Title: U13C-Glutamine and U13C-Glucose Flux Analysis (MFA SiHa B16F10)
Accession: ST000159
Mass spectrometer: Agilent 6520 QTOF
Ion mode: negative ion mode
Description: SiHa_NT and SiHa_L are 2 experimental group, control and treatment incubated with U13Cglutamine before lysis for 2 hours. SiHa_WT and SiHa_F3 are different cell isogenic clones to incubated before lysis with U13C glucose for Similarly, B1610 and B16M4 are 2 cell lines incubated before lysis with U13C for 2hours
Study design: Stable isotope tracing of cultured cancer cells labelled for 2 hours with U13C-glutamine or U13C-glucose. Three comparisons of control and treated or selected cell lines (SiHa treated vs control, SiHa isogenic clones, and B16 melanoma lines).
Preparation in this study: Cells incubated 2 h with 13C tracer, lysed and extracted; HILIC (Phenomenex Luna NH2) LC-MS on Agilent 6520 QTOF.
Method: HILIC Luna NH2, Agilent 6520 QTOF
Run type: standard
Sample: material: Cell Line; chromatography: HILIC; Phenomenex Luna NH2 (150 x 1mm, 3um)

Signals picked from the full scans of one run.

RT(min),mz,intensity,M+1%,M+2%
9.11,145.061,9.3e2,-,-
9.11,209.935,8.4e2,-,-
9.15,272.103,7.5e2,-,-
9.18,235.180,1.3e3,-,-
9.18,192.069,1.2e3,-,-
9.18,292.889,1.1e3,-,-
9.18,263.105,8.7e2,-,-
9.21,465.169,1.7e3,-,-
9.21,138.018,7.9e2,-,-
9.25,345.089,1.2e3,-,-
9.25,254.957,7.6e2,-,-
9.30,235.184,1.2e3,-,-
9.30,339.033,7.9e2,-,-
9.33,248.044,9.8e2,-,-
9.36,209.066,1.0e3,-,-
9.36,361.191,8.2e2,-,-
9.38,186.972,9.9e2,-,-
9.38,288.067,8.2e2,-,-
9.40,389.308,1.0e3,-,-
9.40,329.093,8.4e2,-,-
9.40,202.054,7.5e2,-,-
9.45,352.854,7.5e2,-,-
9.46,465.163,1.5e3,-,-
9.46,345.092,1.4e3,-,-
9.51,143.108,1.6e3,-,-
9.51,291.100,9.7e2,-,-
9.53,288.912,1.2e3,-,-
9.55,277.120,8.7e2,-,-
9.55,286.101,8.5e2,-,-
9.56,156.948,1.3e3,-,-
9.58,289.063,1.6e3,-,-
9.58,345.096,9.0e2,-,-
9.60,272.100,8.5e2,-,-
9.61,134.973,1.1e3,-,-
9.61,442.136,9.4e2,-,-
9.63,261.057,1.0e3,-,-
9.70,115.076,7.7e2,-,-
9.70,290.061,7.2e2,-,-
9.73,327.026,1.3e3,-,-
9.73,254.960,8.8e2,-,-
